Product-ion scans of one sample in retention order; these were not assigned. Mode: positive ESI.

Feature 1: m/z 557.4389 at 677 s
221.103/0.062; 233.111/0.045; 235.120/0.047; 236.126/0.086; 237.121/0.036; 238.153/0.046; 247.139/0.035; 310.733/0.035; 313.142/0.033; 334.113/0.033
421.312/0.219; 422.313/0.036; 423.323/0.058; 447.331/0.033; 554.357/0.037; 554.703/0.034; 555.458/0.044; 557.443/1.000

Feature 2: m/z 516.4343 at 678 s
205.177/0.020; 223.187/0.027; 232.171/0.021; 245.219/0.026; 259.157/0.021; 259.239/0.018; 279.192/0.020; 395.267/0.019; 444.391/0.035; 456.410/0.091
466.667/0.027; 472.423/0.024; 473.328/0.022; 473.425/0.025; 474.426/0.084; 475.431/0.038; 513.412/0.063; 516.434/1.000

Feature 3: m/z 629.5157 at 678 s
221.107/0.040; 242.203/0.041; 268.162/0.034; 279.155/0.036; 318.250/0.034; 319.240/0.034; 324.352/0.036; 346.270/0.057; 370.290/0.044; 373.278/0.334
374.285/0.041; 375.282/0.046; 586.339/0.041; 622.170/0.067; 625.534/0.099; 626.533/0.549; 627.521/0.103; 629.515/1.000

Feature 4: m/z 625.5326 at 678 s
290.936/0.029; 348.183/0.033; 373.280/0.043; 449.363/0.032; 450.364/0.032; 540.000/0.038; 541.006/0.036; 556.461/0.028; 584.334/0.041; 614.468/0.031
621.437/0.057; 622.027/0.268; 622.441/0.141; 622.676/0.035; 623.016/0.157; 623.170/0.056; 623.446/0.117; 625.531/1.000

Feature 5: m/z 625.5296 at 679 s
198.089/0.026; 246.939/0.028; 311.925/0.026; 340.362/0.030; 373.276/0.034; 413.961/0.026; 475.989/0.034; 539.991/0.039; 557.995/0.029; 584.343/0.036
620.408/0.035; 621.415/0.037; 622.026/0.391; 622.435/0.089; 623.034/0.066; 623.454/0.087; 623.987/0.040; 625.534/1.000

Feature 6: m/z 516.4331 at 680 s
277.140/0.030; 315.210/0.044; 318.239/0.033; 363.173/0.037; 430.398/0.037; 452.428/0.028; 456.419/0.126; 457.426/0.074; 468.445/0.037; 474.425/0.065
475.428/0.042; 476.857/0.037; 496.445/0.034; 500.472/0.037; 512.321/0.046; 513.411/0.051; 514.507/0.058; 516.436/1.000

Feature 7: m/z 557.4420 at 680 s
233.104/0.253; 236.127/0.289; 244.102/0.325; 246.118/0.205; 289.164/0.265; 391.147/0.229; 421.316/1.000; 422.315/0.494; 456.464/0.253; 515.327/0.337
517.354/0.386; 538.399/0.229; 540.502/0.217; 541.484/0.337; 542.905/0.422; 554.507/0.506; 554.898/0.325; 555.445/0.927

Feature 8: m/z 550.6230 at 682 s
205.113/0.022; 238.153/0.023; 268.162/0.019; 280.130/0.027; 282.171/0.026; 296.329/0.022; 297.329/0.029; 298.343/0.022; 385.181/0.021; 443.241/0.024
446.428/0.023; 468.320/0.017; 490.427/0.029; 494.501/0.018; 503.443/0.020; 546.536/0.020; 548.506/0.044; 550.623/1.000

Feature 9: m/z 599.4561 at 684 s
267.160/0.037; 291.162/0.039; 301.164/0.095; 316.195/0.032; 329.168/0.035; 355.188/0.060; 465.332/0.037; 527.539/0.035; 534.561/0.044; 539.006/0.036
563.431/0.062; 581.440/0.512; 582.448/0.242; 583.447/0.083; 596.379/0.059; 596.508/0.052; 597.438/0.370; 599.457/1.000

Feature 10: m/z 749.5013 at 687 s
278.153/0.098; 290.152/0.148; 326.127/0.114; 328.121/0.055; 407.343/0.405; 408.352/0.375; 620.789/0.065; 693.357/0.110; 694.344/0.073; 709.379/1.000
710.376/0.555; 711.379/0.349; 712.379/0.082; 745.560/0.102; 746.568/0.133; 746.709/0.065; 747.550/0.065; 749.501/0.384

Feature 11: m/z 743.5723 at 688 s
409.264/0.040; 440.481/0.041; 474.285/0.038; 568.464/0.039; 597.396/0.038; 603.410/0.041; 656.535/0.043; 685.461/0.038; 687.448/0.041; 707.505/0.046
739.537/0.067; 739.996/0.043; 740.523/0.070; 740.651/0.054; 741.102/0.054; 741.576/0.232; 741.843/0.045; 743.574/1.000

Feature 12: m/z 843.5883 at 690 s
383.220/0.053; 489.312/0.051; 583.257/0.156; 587.405/0.047; 612.731/0.047; 685.394/0.053; 732.798/0.051; 773.503/0.047; 816.601/0.049; 822.534/0.077
823.739/0.062; 828.026/0.050; 839.497/0.125; 840.494/0.285; 841.225/0.114; 841.523/0.237; 841.890/0.119; 843.590/1.000

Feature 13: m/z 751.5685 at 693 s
471.143/0.063; 509.415/0.043; 588.505/0.065; 631.424/0.048; 636.050/0.043; 693.342/0.067; 694.321/0.044; 709.375/0.778; 710.380/0.268; 711.373/0.346
712.380/0.149; 747.495/0.047; 747.971/0.042; 748.547/0.044; 748.591/0.066; 749.167/0.053; 749.622/0.122; 751.567/1.000

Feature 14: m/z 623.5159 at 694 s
161.041/0.023; 216.121/0.023; 254.244/0.029; 274.937/0.032; 293.166/0.027; 311.290/0.029; 393.957/0.035; 395.965/0.025; 456.968/0.023; 475.976/0.032
526.617/0.026; 534.575/0.028; 540.002/0.075; 607.912/0.035; 609.507/0.030; 620.506/0.033; 621.495/0.081; 623.516/1.000

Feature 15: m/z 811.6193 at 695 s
150.125/0.023; 527.348/0.080; 596.436/0.024; 695.532/0.045; 723.149/0.024; 736.063/0.027; 770.576/0.028; 790.975/0.028; 793.128/0.028; 798.721/0.024
807.606/0.026; 807.922/0.030; 808.584/0.032; 808.854/0.088; 809.185/0.066; 809.521/0.106; 809.770/0.042; 811.623/1.000

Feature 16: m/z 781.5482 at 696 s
150.125/0.033; 207.108/0.031; 330.140/0.046; 399.168/0.037; 474.368/0.048; 663.498/0.031; 699.484/0.038; 701.661/0.031; 713.939/0.036; 719.503/0.031
750.243/0.033; 763.533/0.140; 764.544/0.112; 778.572/0.061; 778.816/0.043; 779.512/0.163; 779.855/0.113; 781.540/1.000

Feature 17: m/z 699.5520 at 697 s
277.288/0.059; 311.300/0.052; 408.274/0.049; 498.350/0.049; 604.851/0.049; 615.496/0.044; 621.425/0.044; 667.793/0.045; 682.477/0.058; 695.785/0.048
696.129/0.152; 696.465/0.171; 696.788/0.125; 696.978/0.065; 697.136/0.052; 697.551/0.234; 697.833/0.045; 699.549/1.000

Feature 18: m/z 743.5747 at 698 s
210.081/0.022; 290.149/0.026; 318.239/0.027; 585.435/0.019; 634.427/0.022; 667.769/0.027; 687.114/0.046; 687.495/0.021; 698.752/0.020; 720.478/0.024
728.043/0.020; 739.830/0.026; 739.973/0.020; 740.171/0.031; 740.522/0.060; 740.697/0.021; 741.580/0.094; 743.574/1.000

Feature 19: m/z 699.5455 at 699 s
251.164/0.028; 291.216/0.025; 335.957/0.030; 345.109/0.037; 569.383/0.032; 656.892/0.028; 659.820/0.041; 667.440/0.027; 670.572/0.036; 681.822/0.031
682.760/0.038; 692.891/0.035; 696.117/0.060; 696.467/0.170; 696.776/0.066; 697.105/0.070; 697.551/0.134; 699.546/1.000

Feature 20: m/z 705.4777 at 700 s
275.127/0.042; 350.673/0.043; 372.255/0.043; 594.409/0.042; 662.508/0.042; 686.798/0.068; 687.148/0.106; 687.465/0.074; 700.560/0.063; 701.526/0.043
701.807/0.269; 702.151/0.081; 702.506/0.102; 703.015/0.104; 703.230/0.054; 703.537/0.693; 703.974/0.139; 705.478/1.000

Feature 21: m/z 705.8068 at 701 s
330.859/0.047; 439.179/0.050; 515.326/0.044; 574.392/0.043; 616.888/0.057; 682.111/0.046; 686.805/0.160; 687.126/0.287; 687.468/0.049; 688.061/0.051
701.490/0.081; 701.839/0.051; 702.138/0.197; 702.501/0.181; 702.999/0.128; 703.541/0.846; 703.971/0.163; 705.805/1.000

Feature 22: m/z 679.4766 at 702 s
229.140/0.242; 380.243/0.379; 381.238/0.288; 409.263/0.294; 438.783/0.445; 447.277/0.405; 467.301/0.360; 496.325/0.334; 554.366/0.327; 562.466/0.262
583.383/0.255; 584.371/0.275; 662.466/0.275; 675.524/0.379; 676.100/0.248; 676.537/0.431; 676.773/0.294; 677.507/1.000

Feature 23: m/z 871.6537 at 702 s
291.183/0.136; 583.271/0.095; 615.413/0.461; 616.428/0.192; 617.447/0.138; 641.405/0.085; 849.700/0.083; 856.888/0.083; 867.261/0.093; 867.581/0.293
867.800/0.123; 868.062/0.144; 868.319/0.134; 868.587/0.083; 869.189/0.083; 869.673/0.142; 869.880/0.091; 871.656/1.000

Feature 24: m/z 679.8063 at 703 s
313.187/0.433; 351.222/0.577; 380.241/0.474; 391.260/0.453; 409.260/0.649; 410.260/0.526; 447.298/0.536; 467.297/0.556; 467.804/0.412; 496.320/0.608
505.338/0.474; 525.355/0.577; 525.853/0.505; 554.377/0.887; 621.405/0.711; 640.914/0.526; 676.549/0.464; 677.497/1.000

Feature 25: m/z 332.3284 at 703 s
160.055/0.136; 240.263/0.281; 241.276/0.106; 242.263/0.060; 285.124/0.050; 330.221/0.106; 332.325/1.000

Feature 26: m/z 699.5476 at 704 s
311.289/0.027; 349.266/0.021; 387.236/0.032; 438.263/0.019; 552.348/0.022; 570.381/0.022; 614.373/0.021; 625.372/0.021; 641.431/0.033; 658.380/0.022
681.444/0.020; 682.556/0.022; 696.127/0.089; 696.457/0.136; 696.792/0.047; 697.130/0.046; 697.547/0.101; 699.547/1.000

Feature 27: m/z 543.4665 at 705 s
308.333/0.064; 312.296/0.059; 344.197/0.059; 358.222/0.064; 374.312/0.064; 392.320/0.059; 407.309/0.059; 448.315/0.059; 459.328/0.059; 481.070/0.080
496.487/0.059; 503.386/0.059; 504.402/0.078; 539.835/0.078; 540.596/0.086; 541.403/0.813; 541.548/0.107; 543.467/1.000

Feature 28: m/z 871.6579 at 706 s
261.121/0.057; 347.216/0.042; 547.423/0.057; 612.160/0.046; 615.417/0.490; 616.419/0.260; 617.434/0.053; 668.890/0.040; 687.491/0.040; 812.523/0.040
867.254/0.040; 867.594/0.149; 867.902/0.082; 868.417/0.046; 868.574/0.071; 868.735/0.067; 869.663/0.151; 871.661/1.000

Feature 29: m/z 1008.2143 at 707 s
206.136/0.363; 389.239/0.510; 487.317/0.382; 505.318/0.637; 563.369/0.373; 619.420/0.363; 621.415/0.784; 622.419/0.402; 679.461/0.627; 687.432/0.382
737.495/1.000; 738.497/0.471; 795.551/0.382; 853.583/0.961; 911.620/0.343; 963.679/0.608; 1003.745/0.529; 1005.744/0.706

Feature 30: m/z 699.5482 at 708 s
311.295/0.017; 319.229/0.017; 339.342/0.012; 361.172/0.012; 393.280/0.012; 494.827/0.012; 613.979/0.013; 627.079/0.016; 682.531/0.016; 695.564/0.013
696.118/0.024; 696.484/0.044; 696.781/0.047; 696.958/0.019; 697.109/0.021; 697.565/0.053; 697.798/0.016; 699.548/1.000

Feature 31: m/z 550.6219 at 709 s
257.027/0.042; 268.256/0.029; 269.259/0.023; 296.318/0.051; 298.344/0.029; 299.350/0.023; 310.744/0.037; 316.150/0.027; 433.167/0.029; 453.812/0.023
462.284/0.023; 506.408/0.026; 529.371/0.046; 531.382/0.024; 547.296/0.028; 547.432/0.027; 548.615/0.024; 550.621/1.000

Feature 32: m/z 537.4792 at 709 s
258.962/0.022; 281.315/0.019; 282.284/0.129; 283.168/0.025; 283.275/0.039; 284.296/0.019; 299.299/0.058; 300.310/0.023; 310.317/0.018; 326.813/0.019
453.771/0.020; 499.256/0.022; 518.493/0.020; 527.056/0.026; 533.441/0.021; 534.367/0.035; 535.608/0.018; 537.479/1.000

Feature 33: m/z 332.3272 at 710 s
240.265/0.862; 267.046/0.041; 272.922/0.037; 277.204/0.051; 282.064/0.101; 285.231/0.124; 314.124/0.069; 332.329/1.000

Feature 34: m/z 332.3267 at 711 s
240.264/0.838; 241.273/0.205; 247.119/0.157; 267.056/0.146; 276.228/0.114; 282.054/0.043; 290.129/0.070; 303.150/0.189; 330.736/0.043; 332.329/1.000

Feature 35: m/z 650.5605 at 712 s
234.225/0.213; 239.237/0.244; 285.274/0.276; 294.281/0.260; 297.263/0.205; 354.323/0.299; 397.323/0.260; 405.292/0.236; 494.189/0.213; 560.422/0.276
609.260/0.228; 632.566/0.283; 647.496/0.394; 647.556/0.874; 647.775/0.236; 648.150/0.236; 648.552/0.378; 650.559/1.000

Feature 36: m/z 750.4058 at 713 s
441.270/0.031; 471.319/0.030; 503.314/0.030; 628.772/0.035; 671.469/0.031; 684.927/0.031; 693.349/0.124; 695.345/0.057; 696.335/0.030; 709.372/1.000
710.378/0.419; 711.376/0.539; 712.371/0.121; 746.792/0.032; 747.577/0.099; 747.721/0.053; 748.535/0.098; 748.876/0.050

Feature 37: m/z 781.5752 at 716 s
332.159/0.183; 341.301/0.239; 366.693/0.222; 402.243/0.217; 448.410/0.194; 489.792/0.189; 497.296/0.183; 504.416/0.250; 525.338/0.211; 700.429/0.217
707.498/0.228; 757.822/0.256; 777.913/0.389; 778.306/0.189; 778.856/0.589; 779.529/0.256; 779.842/0.378; 781.575/1.000

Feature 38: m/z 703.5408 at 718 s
320.198/0.051; 323.720/0.069; 351.234/0.053; 450.139/0.061; 552.333/0.053; 616.999/0.054; 677.440/0.058; 683.610/0.051; 684.210/0.053; 686.780/0.072
687.131/0.062; 692.187/0.058; 699.544/0.336; 700.558/0.447; 701.135/0.104; 701.547/0.191; 701.849/0.079; 703.544/1.000

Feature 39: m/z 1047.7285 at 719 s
304.127/0.063; 593.554/0.078; 765.475/0.068; 836.337/0.070; 881.507/0.053; 890.044/0.063; 916.308/0.053; 942.935/0.057; 1002.915/0.072; 1016.344/0.072
1019.212/0.057; 1019.753/0.057; 1043.845/0.061; 1044.596/0.057; 1045.137/0.057; 1045.754/0.059; 1045.815/0.065; 1047.726/1.000

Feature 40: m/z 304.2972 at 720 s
212.234/0.318; 212.760/0.024; 213.933/0.014; 220.103/0.042; 289.164/0.016; 293.254/0.018; 304.299/1.000

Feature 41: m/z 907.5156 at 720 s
270.982/0.052; 329.234/0.048; 341.197/0.052; 521.297/0.041; 583.250/0.048; 611.275/0.306; 612.277/0.157; 623.237/0.072; 625.265/0.041; 837.481/0.038
839.488/0.127; 840.484/0.052; 903.113/0.134; 903.646/0.069; 904.638/0.049; 905.281/0.042; 905.593/0.068; 907.516/1.000

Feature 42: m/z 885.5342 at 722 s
270.984/0.106; 291.194/0.147; 319.216/0.161; 375.243/0.102; 381.292/0.125; 393.261/0.102; 583.247/0.326; 584.251/0.215; 585.254/0.201; 644.537/0.106
659.519/0.797; 660.522/0.302; 860.063/0.102; 881.494/1.000; 882.503/0.860; 883.498/0.352; 883.656/0.213; 885.530/0.336

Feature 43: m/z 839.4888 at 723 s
226.948/0.054; 270.983/0.083; 301.208/0.037; 329.021/0.069; 330.025/0.033; 583.248/0.367; 584.250/0.142; 585.248/0.056; 592.492/0.040; 609.658/0.038
615.477/0.039; 678.901/0.042; 814.180/0.043; 825.331/0.038; 828.833/0.051; 836.549/0.044; 836.728/0.043; 839.487/1.000

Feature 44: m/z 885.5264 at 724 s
319.220/0.172; 329.023/0.100; 341.294/0.074; 343.214/0.179; 381.295/0.077; 583.246/0.330; 584.251/0.209; 585.244/0.151; 637.433/0.072; 643.510/0.135
659.508/0.501; 661.504/0.070; 760.731/0.090; 880.487/0.188; 881.492/1.000; 881.969/0.070; 882.495/0.728; 883.502/0.364

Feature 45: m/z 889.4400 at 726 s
280.940/0.219; 313.268/0.618; 351.158/0.197; 354.980/0.139; 367.186/0.136; 369.166/1.000; 370.169/0.353; 372.986/0.338; 593.199/0.467; 611.214/0.331
613.212/0.151; 633.206/0.170; 643.523/0.141; 651.206/0.178; 659.517/0.258; 867.453/0.139; 887.456/0.170; 889.438/0.888

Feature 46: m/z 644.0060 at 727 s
208.182/0.192; 235.211/0.168; 324.225/0.174; 329.145/0.162; 353.256/0.186; 356.222/0.174; 367.132/0.162; 382.023/0.174; 393.065/0.222; 449.261/0.186
489.087/0.168; 522.952/0.210; 529.283/0.192; 545.538/0.222; 561.207/0.180; 640.769/0.180; 642.443/0.192; 643.998/1.000

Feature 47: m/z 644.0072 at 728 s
255.119/0.771; 343.087/0.771; 379.162/0.812; 435.013/0.916; 451.466/0.729; 459.752/0.708; 461.448/0.896; 465.071/0.896; 472.454/1.000; 484.824/0.729
520.738/0.771; 543.143/0.854; 549.912/0.875; 561.202/0.875; 583.234/0.708; 603.614/0.750; 631.604/0.771; 636.709/0.708

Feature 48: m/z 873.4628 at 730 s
282.985/0.143; 313.267/0.127; 353.193/0.096; 371.210/0.135; 561.203/0.119; 577.234/0.447; 595.240/0.193; 618.226/0.100; 635.246/0.096; 716.496/0.118
717.606/0.108; 746.389/0.094; 758.226/0.089; 778.493/0.092; 833.475/0.200; 834.476/0.091; 857.460/0.125; 873.466/1.000

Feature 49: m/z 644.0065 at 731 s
322.998/0.246; 332.659/0.260; 342.037/0.239; 350.029/0.239; 453.147/0.338; 492.872/0.253; 498.350/0.239; 527.182/0.260; 543.167/0.282; 550.223/0.239
553.225/0.275; 554.207/0.268; 566.930/0.253; 585.321/0.303; 586.735/0.338; 590.933/0.253; 635.728/0.289; 644.004/1.000

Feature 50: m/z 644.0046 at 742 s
327.009/0.199; 415.117/0.164; 465.084/0.190; 491.514/0.137; 500.715/0.133; 510.706/0.133; 526.281/0.137; 527.027/0.168; 534.281/0.159; 537.232/0.124
560.256/0.181; 562.885/0.164; 564.217/0.128; 566.399/0.128; 570.244/0.159; 571.249/0.150; 575.752/0.133; 644.006/1.000

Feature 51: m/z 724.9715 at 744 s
406.833/0.138; 539.992/0.173; 546.759/0.106; 570.777/0.106; 582.016/0.152; 594.626/0.134; 601.995/0.138; 603.034/0.106; 627.717/0.127; 635.150/0.117
683.915/0.134; 685.946/0.131; 701.958/1.000; 702.955/0.212; 703.960/0.226; 711.942/0.314; 713.954/0.113; 718.331/0.110

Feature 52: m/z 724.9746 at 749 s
466.749/0.161; 494.798/0.213; 518.007/0.155; 555.679/0.149; 555.949/0.195; 570.274/0.293; 583.010/0.218; 599.932/0.161; 602.032/0.149; 630.708/0.172
632.871/0.172; 655.325/0.213; 663.967/0.241; 683.924/0.241; 701.959/1.000; 702.958/0.195; 703.950/0.828; 713.942/0.236

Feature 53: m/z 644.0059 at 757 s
284.124/0.083; 335.828/0.103; 366.790/0.095; 413.793/0.098; 432.305/0.101; 432.835/0.095; 433.976/0.089; 456.232/0.112; 459.807/0.109; 467.818/0.118
483.464/0.089; 510.447/0.103; 511.369/0.092; 518.254/0.098; 525.550/0.103; 563.081/0.086; 602.014/0.181; 644.008/1.000

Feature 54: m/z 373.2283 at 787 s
247.923/0.241; 250.931/0.333; 254.918/0.291; 267.838/0.227; 271.922/0.397; 275.339/0.234; 291.162/0.326; 298.000/0.340; 306.890/0.227; 313.950/0.248
318.853/0.333; 320.863/0.390; 321.899/0.262; 333.950/0.241; 336.867/0.277; 354.880/1.000; 355.877/0.454; 356.890/0.326

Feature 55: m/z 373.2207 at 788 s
214.848/0.368; 229.921/0.389; 243.953/0.453; 247.923/1.000; 250.911/0.411; 271.920/0.389; 280.973/0.505; 286.870/0.421; 297.985/0.389; 318.849/0.432
329.886/0.379; 330.882/0.379; 338.673/0.389; 346.864/0.537; 352.917/0.358; 354.913/0.537; 355.873/0.421; 355.950/0.358

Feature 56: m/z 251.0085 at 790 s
149.907/0.226; 160.911/0.164; 187.007/0.144; 191.180/0.164; 192.071/0.130; 200.194/0.137; 201.016/0.158; 210.969/0.137; 215.035/0.130; 216.927/0.137
217.021/0.137; 218.131/0.130; 232.006/0.185; 232.939/0.151; 234.943/0.267; 235.989/0.822; 237.984/0.712; 251.011/1.000

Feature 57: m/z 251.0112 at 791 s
152.045/0.068; 180.064/0.077; 181.084/0.123; 202.020/0.146; 204.939/0.109; 205.944/0.082; 213.971/0.114; 215.035/0.146; 216.041/0.173; 216.937/0.123
217.059/0.109; 220.122/0.118; 234.951/0.168; 235.986/0.809; 236.996/0.245; 237.988/0.245; 241.926/0.041; 251.014/1.000

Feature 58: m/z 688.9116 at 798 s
222.084/0.128; 268.253/0.142; 291.238/0.093; 295.014/0.125; 376.300/0.114; 433.074/0.152; 477.744/0.111; 492.298/0.138; 607.850/0.104; 638.399/0.138
648.911/0.104; 649.122/0.100; 657.481/0.125; 685.370/0.145; 686.504/0.111; 686.826/0.097; 687.121/0.111; 688.909/1.000

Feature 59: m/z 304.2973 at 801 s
175.086/0.038; 212.156/0.018; 212.237/0.197; 213.238/0.064; 213.849/0.020; 215.231/0.012; 224.905/0.033; 261.090/0.027; 287.345/0.020; 301.188/0.013
304.297/1.000

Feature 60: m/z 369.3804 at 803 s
216.139/0.026; 244.929/0.019; 264.147/0.019; 272.133/0.015; 281.294/0.023; 282.150/0.032; 299.079/0.014; 322.849/0.011; 324.321/1.000; 325.016/0.021
325.328/0.241; 326.122/0.027; 326.318/0.018; 327.170/0.041; 348.123/0.018; 356.029/0.011; 369.377/0.275

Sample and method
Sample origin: Cyanobacteria
MS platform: microTOF LC
Preparation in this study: Crude extracts and 75% and 100% MeOH fractions after C8 chromatography; analysed by LC-MS on a microTOF LC instrument.
Run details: setting: freshwater; material: culture extract; method: microTOF LC
Title: Freshwater Cyanobacteria Crudes and Fractions University of Hawaii at Manoa
